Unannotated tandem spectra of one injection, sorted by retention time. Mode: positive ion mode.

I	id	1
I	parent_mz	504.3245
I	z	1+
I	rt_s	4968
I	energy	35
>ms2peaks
125.0970 12
126.9405 14
130.9730 15
190.9001 19
190.9067 12
199.1765 11
200.0664 11
200.1036 12
248.7393 17
253.1817 24
263.8557 12
263.9026 13
296.9344 12
304.7137 13
334.8675 40
362.3856 12
363.2885 34
387.7196 12
387.7591 13
406.0397 17
406.1927 11
406.3210 13
427.4961 15
442.1433 13
444.2610 37
480.3680 13
487.2985 100
502.3063 27

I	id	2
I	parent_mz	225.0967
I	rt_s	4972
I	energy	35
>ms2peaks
72.0496 14
72.0527 23
73.0155 12
73.0211 17
73.0236 12
76.0952 17
82.9392 18
100.0713 15
110.0266 17
110.0369 21
119.0523 14
122.1391 30
134.9317 13
136.1498 15
136.1753 14
151.1490 17
183.0839 14
183.1172 74
183.9620 100
195.9158 14
195.9437 20
198.2156 29
207.0649 26
207.1021 30
207.1379 43
207.1747 24
221.8584 16

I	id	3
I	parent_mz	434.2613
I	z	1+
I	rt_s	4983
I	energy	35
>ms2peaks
215.1802 3
216.1829 9
233.1903 8
234.1934 11
251.2009 69
252.2041 100
269.2116 20
270.2147 31
334.8607 4
416.2516 10

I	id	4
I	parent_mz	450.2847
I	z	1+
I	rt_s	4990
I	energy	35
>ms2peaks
129.8400 40
135.0877 28
165.1841 26
174.1690 27
174.1782 30
177.0167 41
181.0153 30
200.8020 44
200.8323 47
299.0608 31
299.0976 40
300.8249 32
315.7340 100
346.9513 61
366.6889 38
369.9916 29
373.0880 27
373.2506 35
374.8348 27
381.0624 29
428.7007 27
428.7777 41

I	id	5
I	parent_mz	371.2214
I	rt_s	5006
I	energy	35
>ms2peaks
196.8144 27
253.9996 31
254.0402 39
254.3091 31
262.3238 31
291.1021 29
334.7374 29
334.8604 100
335.2742 45

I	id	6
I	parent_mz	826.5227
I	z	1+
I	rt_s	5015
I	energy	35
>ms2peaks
236.9850 35
239.3016 50
245.9245 35
250.8402 63
250.8635 40
348.6921 55
381.0681 54
480.2261 45
521.2917 38
529.4457 46
534.4260 67
534.7627 64
534.8502 39
534.8931 51
535.0325 42
613.8477 79
650.3683 34
658.6431 38
658.9175 41
690.6514 100
726.0970 61
756.1039 43
756.2915 33
806.9772 37
807.3766 35
807.8204 34
808.2174 41
808.4224 57

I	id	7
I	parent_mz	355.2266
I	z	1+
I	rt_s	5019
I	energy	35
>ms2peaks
88.0223 16
94.9601 14
103.9702 13
149.0963 84
150.0996 72
166.7950 18
166.8047 16
190.2203 13
192.1090 37
221.0503 17
233.7482 15
233.7731 17
258.1567 100
258.1725 20
291.7317 17
291.8879 21
318.2143 15
318.2426 14
334.8652 40

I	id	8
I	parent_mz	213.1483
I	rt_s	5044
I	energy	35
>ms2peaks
181.1223 100

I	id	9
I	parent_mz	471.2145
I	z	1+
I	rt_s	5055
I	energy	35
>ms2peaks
121.1126 50
133.9788 56
133.9873 57
169.2015 39
169.2110 39
175.7985 43
185.1403 40
185.7992 48
185.8572 66
193.2092 52
257.2190 49
281.2091 100
301.9477 45
317.2504 38
317.3328 41
317.3590 85
365.1484 53
365.2029 39
409.1857 44
409.2899 75
456.3959 53
456.6563 66
456.8075 47
467.5505 69

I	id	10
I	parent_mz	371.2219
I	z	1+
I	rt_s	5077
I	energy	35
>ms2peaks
126.8934 30
126.9054 34
129.0735 27
162.7976 27
162.8199 39
173.8736 30
198.2202 31
198.2362 29
232.8032 31
246.9298 30
283.2629 61
334.7241 29
334.8640 100
334.8991 36
355.2291 90
364.2332 51

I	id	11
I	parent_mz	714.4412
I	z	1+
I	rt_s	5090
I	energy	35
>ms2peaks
228.2639 16
250.9453 16
315.7260 42
358.3848 16
371.0409 21
371.0770 15
386.7545 22
388.8409 20
413.8715 25
449.1483 21
449.2029 19
480.2789 17
481.3568 15
481.5247 19
517.0746 15
517.1340 22
517.3534 100
553.1608 16
626.3007 17
650.2349 20
690.6401 97
700.8411 20
701.2978 18

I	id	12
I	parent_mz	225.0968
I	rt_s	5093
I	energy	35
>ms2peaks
55.8905 27
60.0458 37
83.0867 37
92.1040 35
101.0139 41
103.0294 27
103.0366 44
126.0837 32
126.0899 28
129.9065 31
165.9567 29
165.9686 26
165.9954 34
183.1171 70
183.9617 100
207.1376 87

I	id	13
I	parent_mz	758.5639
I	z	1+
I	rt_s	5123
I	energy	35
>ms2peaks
211.1186 41
215.8561 42
215.8716 36
251.1496 69
263.1091 69
304.7922 36
304.9015 42
310.8532 46
313.0423 59
343.2102 40
425.0167 87
440.4124 61
440.4749 39
456.0731 52
476.9822 46
481.5179 43
494.7956 39
494.9677 54
502.2902 91
525.9044 37
541.7556 55
542.9786 43
548.1603 41
581.3658 52
650.1536 36
690.6418 100
703.1883 66
713.4915 42

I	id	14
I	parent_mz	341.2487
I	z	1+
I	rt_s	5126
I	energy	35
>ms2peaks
135.1173 5
217.1218 3
217.1277 4
229.1221 5
231.1412 9
243.1380 9
245.1546 5
247.2421 20
257.1541 6
259.1701 4
271.1700 3
285.1848 7
305.2296 5
323.2403 100

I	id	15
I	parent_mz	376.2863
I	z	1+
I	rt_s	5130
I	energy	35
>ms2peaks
184.8861 30
201.9651 41
206.8730 34
206.9063 26
208.9528 27
209.0129 31
209.0219 33
248.0759 56
248.1026 25
317.9736 28
318.0368 34
334.8533 100
362.8633 74
366.6597 27

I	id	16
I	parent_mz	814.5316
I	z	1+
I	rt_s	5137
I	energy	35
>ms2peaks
229.0283 35
277.8778 46
277.9027 40
278.1857 40
279.2381 28
295.7845 29
295.8105 46
303.7986 32
334.8618 61
370.1364 39
428.7173 29
430.7255 34
441.9581 38
442.4019 35
464.7281 45
478.0465 30
478.2791 33
482.8859 46
483.7109 29
501.5484 31
517.7938 30
552.6305 33
649.7712 30
690.6511 100
690.9747 33
694.1412 49
695.2625 33
789.3048 59

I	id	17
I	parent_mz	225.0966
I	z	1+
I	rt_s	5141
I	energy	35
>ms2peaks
54.9518 16
68.8854 18
86.0210 22
88.9183 25
88.9214 21
89.0172 19
89.0276 27
105.0957 18
115.9293 20
163.1474 18
163.9281 44
163.9699 17
181.9675 16
183.0825 27
183.1034 24
183.1173 75
183.8664 25
183.9021 18
183.9348 18
183.9619 100
183.9822 23
186.9638 28
198.1339 19
207.0645 34
207.0778 19
207.1025 42
207.1372 49
217.8357 21

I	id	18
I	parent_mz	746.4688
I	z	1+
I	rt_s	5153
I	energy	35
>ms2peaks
217.8912 34
228.7470 28
228.8086 26
230.1776 31
230.2188 36
265.8603 31
270.3001 27
283.1685 30
284.7365 27
315.0103 28
315.7055 30
315.7256 31
332.3629 26
334.8671 48
337.7361 32
421.0884 43
422.2591 26
434.4157 49
462.9241 29
501.4805 34
525.4279 27
539.2240 29
602.8694 28
603.2180 30
613.8882 36
618.8550 27
654.6620 31
690.6506 100

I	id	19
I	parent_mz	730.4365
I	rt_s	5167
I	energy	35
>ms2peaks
223.1325 22
227.1620 20
228.9759 19
231.2724 23
231.9941 27
238.2474 20
259.1301 24
304.9265 19
306.9525 20
334.8135 19
334.8630 61
375.0495 27
385.1402 20
425.0200 54
455.2331 24
471.0817 20
480.2231 27
480.3596 21
502.2878 33
502.9573 30
515.3381 25
534.3395 19
560.6029 31
640.7304 28
652.0497 26
687.9265 25
690.6511 100
707.1301 28

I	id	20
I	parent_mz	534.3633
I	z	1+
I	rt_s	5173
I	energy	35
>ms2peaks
143.1151 35
143.9399 34
143.9438 32
159.9902 46
315.7267 100
331.0004 33
331.0530 37
331.1313 39
409.1080 33
409.2423 35
436.1045 36
495.5368 36
495.5888 36
526.0062 36

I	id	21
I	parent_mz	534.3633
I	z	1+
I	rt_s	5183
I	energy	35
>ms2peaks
196.9810 69
203.7568 51
203.7946 61
250.0284 50
278.7539 48
278.8398 63
278.8679 58
365.6584 52
365.6907 53
402.9384 71
402.9633 68
408.1710 48
423.4480 100
445.7175 55
480.4873 69
516.5934 61
516.8327 62
525.9276 88
525.9854 63

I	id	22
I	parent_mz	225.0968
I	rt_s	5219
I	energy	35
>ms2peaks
70.0597 15
70.9170 15
77.9529 18
84.9725 25
96.0258 17
96.0318 21
98.8512 20
102.9829 15
105.0534 17
105.0715 23
115.0073 16
115.9830 17
117.0816 16
117.1011 17
123.8478 19
124.9916 16
131.0153 33
149.8614 19
149.9206 20
149.9369 22
183.1021 22
183.1167 51
183.9296 25
183.9616 100
185.7936 16
207.0645 29
207.1020 46
214.9421 16

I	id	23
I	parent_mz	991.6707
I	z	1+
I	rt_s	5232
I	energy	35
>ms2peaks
315.7210 20
322.6880 7
378.8088 7
380.9361 7
380.9803 8
381.1456 8
381.1657 11
463.0210 11
486.0559 11
486.1264 9
490.3459 10
496.3407 100
497.3438 53
540.6466 7
590.4611 8
597.4761 10
600.2590 8
600.4451 16
613.6848 7
751.5743 15
789.2775 31
927.3054 10
927.5386 13
943.3071 12
944.2350 7

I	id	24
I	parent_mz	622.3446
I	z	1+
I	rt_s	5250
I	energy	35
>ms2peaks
237.0787 91
241.1188 36
265.0909 87
286.0038 33
334.8923 51
343.9190 45
423.7770 47
460.4579 33
463.6749 39
463.8947 54
466.8887 37
466.9808 49
467.0914 32
502.3011 100
526.0039 38
534.4481 41
552.5870 39
581.7531 34

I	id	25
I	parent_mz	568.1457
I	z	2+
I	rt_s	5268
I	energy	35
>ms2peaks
159.4803 22
182.8098 22
287.8764 22
377.0087 29
421.2653 22
425.0174 56
441.3383 22
460.4263 24
502.0429 24
502.3009 35
621.9023 29
622.4241 22
689.4572 40
690.4258 21
690.5616 29
690.6459 80
691.4866 24
692.2908 22
736.8749 26
779.4158 27
780.1286 27
789.3143 46
793.7859 28
808.4330 31
842.1816 41
850.0161 100
1046.2025 25
1047.4320 23

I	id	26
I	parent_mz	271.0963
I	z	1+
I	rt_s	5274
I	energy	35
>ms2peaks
203.0337 100

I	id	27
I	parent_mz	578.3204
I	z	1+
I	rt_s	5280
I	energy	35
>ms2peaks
163.9723 4
177.0397 24
191.1272 6
192.0833 3
209.0473 4
209.0663 13
221.0664 29
225.7379 3
237.0798 47
248.2144 4
251.1133 6
251.1469 3
253.0309 4
253.0929 15
263.7275 3
265.0926 40
281.1048 13
309.1187 38
325.1321 17
353.1445 10
362.3770 4
400.8755 3
401.1331 4
442.0027 6
453.2341 9
469.2649 22
469.4845 4
471.2446 100

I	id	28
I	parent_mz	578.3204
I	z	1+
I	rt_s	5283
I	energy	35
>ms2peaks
221.0666 22
221.0791 4
237.0800 29
253.0926 19
265.0931 26
281.1067 15
299.7408 7
299.8080 4
309.1180 29
315.7224 9
315.8935 5
353.0914 5
353.1456 9
391.7821 7
401.8113 6
442.0147 19
454.7597 12
467.8973 5
467.9282 6
469.2659 18
470.9935 5
471.2447 100
472.8742 5
472.9656 6
480.4016 5
529.5118 7
552.6036 7

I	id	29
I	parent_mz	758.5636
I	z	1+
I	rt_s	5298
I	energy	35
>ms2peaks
220.1509 23
226.0076 22
226.7430 22
254.9624 21
258.9413 25
309.2669 33
323.7723 23
333.7303 22
356.0672 22
356.3520 21
381.1842 22
388.4281 23
390.7526 22
400.6849 23
420.8839 26
429.8006 27
430.8358 21
452.1943 27
502.2997 67
519.0724 33
534.8837 21
601.1965 31
613.8533 25
649.9374 26
652.5784 24
690.6640 84
691.3339 22
736.7068 100

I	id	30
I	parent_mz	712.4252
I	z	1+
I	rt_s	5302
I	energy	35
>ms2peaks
194.7723 23
206.7887 13
206.8237 14
207.9230 15
213.9874 13
214.0273 17
214.0531 15
220.9846 13
227.1559 12
315.7368 34
327.6581 18
381.1321 14
403.8867 14
477.0414 16
477.2303 26
502.3097 38
503.5424 18
515.3378 100
515.7747 12
525.9119 13
552.5359 67
581.8913 15
647.3451 19
690.6657 65

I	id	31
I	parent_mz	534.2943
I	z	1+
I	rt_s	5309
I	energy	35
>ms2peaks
165.0397 5
207.0871 5
209.0663 14
221.0663 7
237.0798 18
253.0918 5
265.0925 7
281.1058 13
295.1399 4
297.1193 10
309.1187 15
325.1320 10
341.1447 3
369.1577 7
385.1706 6
409.2074 6
425.2387 19
427.2185 100

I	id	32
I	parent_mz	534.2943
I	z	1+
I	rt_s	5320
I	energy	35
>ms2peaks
144.9683 5
206.1662 5
206.1755 5
209.0667 25
225.7700 5
237.0796 28
265.2533 6
265.2756 6
293.9539 4
294.0236 5
332.7468 6
370.3708 5
425.2410 17
426.2415 23
426.2977 5
427.0237 6
427.2177 96
427.3777 5
428.2211 100
442.0242 13
480.4271 13
502.2932 12
502.4981 5
502.5717 5
526.1843 23

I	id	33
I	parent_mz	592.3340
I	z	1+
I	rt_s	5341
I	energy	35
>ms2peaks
181.8837 6
181.9007 5
208.9810 7
211.1102 6
211.1310 7
214.8182 5
227.1636 5
232.1581 5
232.2105 6
245.7617 6
248.0912 6
248.1793 6
260.3130 5
261.7097 5
334.8654 11
351.1829 5
393.2481 7
423.8258 6
442.0169 13
448.7382 9
472.0454 5
484.7075 7
485.2609 100
496.2222 5
520.3564 5
525.9474 5
526.1294 7
581.7059 7

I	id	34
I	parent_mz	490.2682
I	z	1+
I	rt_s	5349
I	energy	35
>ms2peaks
325.1324 4
341.1451 4
369.1588 4
381.2128 10
383.1921 100
442.0078 3
455.2341 5

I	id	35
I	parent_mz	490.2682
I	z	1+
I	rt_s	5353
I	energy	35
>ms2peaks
334.8572 5
341.1456 4
381.2128 12
383.1921 100
384.1939 10
413.1849 3
442.0125 5
455.2329 6

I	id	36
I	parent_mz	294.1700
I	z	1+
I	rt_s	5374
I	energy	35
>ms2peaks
90.9083 42
126.9976 43
130.8868 41
130.9216 44
138.9336 30
138.9447 42
148.1449 33
164.1077 38
181.9123 63
198.8462 32
199.9056 34
210.0911 30
210.1027 37
237.7460 30
240.3037 39
249.2067 100
252.2317 73

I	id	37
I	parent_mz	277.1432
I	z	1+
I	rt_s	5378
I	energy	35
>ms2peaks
80.0229 29
92.0241 31
102.9014 36
105.9549 37
117.0976 33
125.8596 38
126.8639 43
128.1653 29
143.8970 38
143.9259 27
196.7892 37
196.8067 44
209.9250 31
226.0315 28
226.0732 27
226.0942 41
228.7448 30
228.7539 31
232.2887 33
234.2086 32
235.1477 40
235.1697 100
249.0882 26
249.1300 31
249.2079 27
272.7394 31
272.7463 28
272.8581 55

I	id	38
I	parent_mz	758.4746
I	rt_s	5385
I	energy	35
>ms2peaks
215.1792 39
256.0687 37
256.0917 30
256.2662 31
278.0029 35
286.7186 32
286.7491 35
307.7575 40
316.1499 30
316.1935 38
326.6650 30
357.4140 30
400.4572 36
408.6827 37
442.0203 59
447.5150 30
461.3256 54
464.4316 30
480.4477 56
502.3321 61
526.2478 100
552.5506 78
558.8474 30
617.4109 31
690.6592 83
699.0376 34
736.6783 36
753.8561 32

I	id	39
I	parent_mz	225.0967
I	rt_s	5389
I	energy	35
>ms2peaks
50.9119 18
50.9163 23
61.9862 22
61.9901 21
69.0134 21
69.0147 15
73.0750 21
75.9920 21
78.8706 22
78.8725 35
89.1242 19
111.8576 18
123.8912 20
129.0667 17
129.0863 21
167.9481 18
175.8762 21
179.1070 46
183.9618 100
185.2130 24
185.7975 27
187.1720 23
207.1016 58
207.1380 47

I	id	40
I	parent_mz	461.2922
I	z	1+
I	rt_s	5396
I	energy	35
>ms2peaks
129.1281 13
140.8995 18
140.9056 18
187.8173 17
217.0561 25
217.1536 15
279.2319 100
280.3244 22
280.3417 13
283.9636 18
297.1527 16
297.2426 99
306.8599 15
306.9174 14
306.9589 15
339.1631 49
340.1674 33
351.2708 17
369.2796 48
370.4321 15
409.1475 18
409.2545 30
409.3178 16
438.0868 18
438.1673 14
438.7176 20
438.8199 20
442.0174 43

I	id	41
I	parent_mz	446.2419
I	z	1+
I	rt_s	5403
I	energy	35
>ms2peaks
136.8410 18
136.8726 19
137.0194 23
137.0241 18
137.1044 15
149.8110 16
161.0964 19
208.8080 24
253.9449 25
255.7431 15
270.2192 28
311.7685 17
311.7935 24
315.7152 50
315.7776 15
326.3709 20
339.1672 100
348.2480 22
360.0478 33
360.2594 16
429.2181 32
429.3416 17
429.4391 18
441.9987 85

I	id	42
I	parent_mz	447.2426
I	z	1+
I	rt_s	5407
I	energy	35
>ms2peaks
110.8433 18
110.8488 20
181.1463 24
201.0063 20
201.0326 23
229.7411 20
230.1391 21
230.2098 22
242.7534 27
279.3486 18
284.7729 24
284.8175 20
294.8421 23
294.9048 31
294.9389 21
294.9815 27
295.2302 25
295.3058 26
313.3248 23
319.6614 22
334.8521 72
340.1683 100
380.9927 22
389.2053 43
409.2352 24
442.0028 99

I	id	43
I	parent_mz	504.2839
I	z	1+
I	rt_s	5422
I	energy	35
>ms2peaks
144.1838 7
160.8482 5
160.8601 7
166.9865 10
169.8302 4
187.7962 7
187.8180 4
187.8575 11
191.9422 7
210.7944 5
210.8404 4
232.7331 4
263.0626 4
263.1147 4
327.7723 6
327.8039 6
334.8604 18
380.7718 5
380.8547 5
397.1479 7
397.2082 100
397.3546 5
442.0099 18
445.2725 83
480.1577 6

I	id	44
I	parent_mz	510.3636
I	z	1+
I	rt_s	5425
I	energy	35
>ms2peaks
136.0576 21
169.9979 29
170.0120 21
170.0201 27
180.2015 26
182.0924 33
238.2887 36
257.1194 40
257.1770 32
275.0019 52
334.8378 45
334.8493 39
352.1257 25
352.1509 34
437.3651 46
437.5117 27
438.1008 23
438.2292 40
441.9957 100
460.4148 59
501.7735 40

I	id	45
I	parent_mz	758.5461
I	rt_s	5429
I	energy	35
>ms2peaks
225.8122 35
227.7628 38
242.1530 35
256.2265 32
290.7940 69
315.7033 47
315.7255 36
345.6521 31
355.3040 32
403.2964 40
441.9759 41
442.0124 63
479.1328 31
479.4579 34
491.1069 42
502.2645 58
509.1135 48
514.9001 32
524.4751 32
526.2061 100
529.3938 31
552.4650 72
552.5187 61
579.5007 34
602.8464 32
650.0259 63
689.7319 33
690.6494 81

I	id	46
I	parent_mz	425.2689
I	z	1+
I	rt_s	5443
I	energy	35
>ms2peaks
131.0706 49
139.0184 35
139.0317 39
139.1473 45
139.1568 52
139.1702 39
197.8140 42
197.8368 48
197.8489 35
209.2472 54
256.2349 51
256.2696 38
275.0992 42
275.1711 44
279.7173 35
279.7690 35
279.7958 58
286.2484 55
286.2938 43
308.3814 45
313.2073 37
334.8560 100
361.6696 56
361.7530 36
404.2872 37
404.3152 37

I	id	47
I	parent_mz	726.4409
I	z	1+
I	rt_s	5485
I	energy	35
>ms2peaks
203.8015 30
204.2399 25
217.2076 30
226.0044 29
229.0326 28
246.1493 29
259.1955 31
263.2547 27
263.2975 31
294.9451 26
306.9500 35
317.9858 33
357.0468 27
412.7936 28
413.2401 41
425.0076 43
478.2281 26
488.5601 28
489.2114 27
491.0006 26
564.4457 30
572.5485 30
572.8952 29
572.9849 27
613.3074 34
687.2982 32
687.6426 40
690.6335 100

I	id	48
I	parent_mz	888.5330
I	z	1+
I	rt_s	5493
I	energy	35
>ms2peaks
308.3693 21
315.7188 47
334.8019 24
334.8476 69
339.8343 30
353.6510 21
390.3181 25
390.3537 27
403.1302 22
412.3818 32
424.1158 31
428.3707 20
428.4194 21
451.9206 20
465.1068 30
502.2721 68
530.3477 26
607.5159 25
613.7808 25
649.3597 20
673.4301 70
690.6210 100
690.7553 28
742.7480 25
784.9341 26
785.3507 22
814.3378 27
851.1412 24

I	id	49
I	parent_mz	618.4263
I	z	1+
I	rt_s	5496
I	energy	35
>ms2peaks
165.8941 18
165.9028 10
240.2168 11
315.7042 9
334.8451 32
364.0851 10
386.2014 9
441.9911 46
480.4398 28
507.0837 10
507.1746 13
514.2844 11
514.5131 22
581.5640 100
599.7739 11
600.4154 32
613.6581 9
613.8398 12
613.9612 11

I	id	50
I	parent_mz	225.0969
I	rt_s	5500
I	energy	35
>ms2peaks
52.9305 22
53.0485 22
56.0110 18
58.0521 18
58.9661 17
62.8871 22
63.9887 24
79.1071 21
79.1093 18
109.1019 24
114.0262 18
122.1591 27
129.1359 26
138.1680 17
142.9418 33
146.9995 18
166.8080 37
183.1166 82
183.9619 100
183.9671 27
185.9622 18
186.0087 25
200.0119 18
200.0647 23
207.0782 20
207.1022 35
207.1374 43
207.1760 37

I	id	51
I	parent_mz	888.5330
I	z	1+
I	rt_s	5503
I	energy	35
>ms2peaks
236.1063 32
243.7353 36
243.7502 27
275.2039 33
275.2265 25
298.7505 26
307.2262 22
307.2486 26
334.8545 52
411.3899 24
442.0057 100
475.0673 30
502.1864 28
502.2742 77
520.0074 27
552.3411 25
573.7319 36
581.1149 22
588.2150 23
588.3232 22
650.1483 24
657.8985 23
690.6324 100
789.2775 91
793.4122 39
850.0191 58

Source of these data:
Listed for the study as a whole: Petroselinum crispum, blank sample
Mass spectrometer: LTQ-FT (Thermo Fisher Scientific)
Run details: tissue: shoot; cultivar: Paramount; organism: Petroselinum crispum; treatment: greenhouse grown
Project: LC-MS analysis of parsley
